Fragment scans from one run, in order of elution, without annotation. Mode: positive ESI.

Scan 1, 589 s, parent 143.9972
major (>15%): 79.019, 84.960, 88.024, 102.971
minor (<15%): 56.966, 70.013, 80.016, 91.029, 98.061

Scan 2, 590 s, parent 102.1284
major (>15%): 56.966, 70.013, 79.019, 88.024, 102.128
minor (<15%): 61.041, 74.097

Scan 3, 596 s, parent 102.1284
major (>15%): 56.966, 70.013, 79.019, 88.024, 102.128
minor (<15%): 61.040, 74.097, 85.029

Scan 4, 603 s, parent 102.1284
major (>15%): 56.966, 70.013, 79.019, 88.024, 102.128
minor (<15%): 61.041, 74.097

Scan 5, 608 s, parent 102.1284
major (>15%): 56.966, 70.013, 79.019, 88.024, 102.128
minor (<15%): 61.041, 74.097, 85.029

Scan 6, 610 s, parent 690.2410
major (>15%): 350.103, 364.118, 392.113, 494.145, 512.156, 658.214, 690.240
minor (<15%): 71.050, 85.029, 362.102, 416.114, 422.123, 424.139, 476.135, 526.173, 538.171, 544.182

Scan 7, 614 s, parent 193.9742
major (>15%): 59.050, 101.060, 108.962, 111.969, 130.017, 135.044, 141.970, 142.978, 152.948, 170.959, 170.973
minor (<15%): 57.034, 58.066, 60.053, 64.017, 103.039, 107.960, 129.956, 129.980, 143.975, 156.958

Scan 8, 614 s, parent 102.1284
major (>15%): 56.966, 70.013, 79.019, 88.024, 102.128
minor (<15%): 61.040, 74.097, 85.029

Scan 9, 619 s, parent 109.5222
major (>15%): 77.999, 87.005
minor (<15%): 96.010

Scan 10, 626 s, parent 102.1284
major (>15%): 56.966, 70.013, 79.019, 88.024, 102.128
minor (<15%): 61.040, 74.097, 85.029

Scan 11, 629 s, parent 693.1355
major (>15%): 375.040, 399.039, 411.038, 417.049, 429.049, 435.060, 447.062, 563.102, 647.134, 665.140
minor (<15%): 63.044, 246.084, 274.008, 387.041, 465.068, 471.060, 483.057, 489.071

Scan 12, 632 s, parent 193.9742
major (>15%): 59.050, 101.060, 108.961, 130.017, 135.044, 141.971, 142.978, 152.948, 170.959, 170.973
minor (<15%): 58.066, 60.053, 82.934, 107.961, 111.969, 116.986, 129.979, 131.049, 153.127

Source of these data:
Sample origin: Piper methysticum
Mass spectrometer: Q Exactive
Study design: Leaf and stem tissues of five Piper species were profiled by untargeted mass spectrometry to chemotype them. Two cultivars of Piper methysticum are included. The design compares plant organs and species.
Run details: material: leaf; strain: Honokane
Data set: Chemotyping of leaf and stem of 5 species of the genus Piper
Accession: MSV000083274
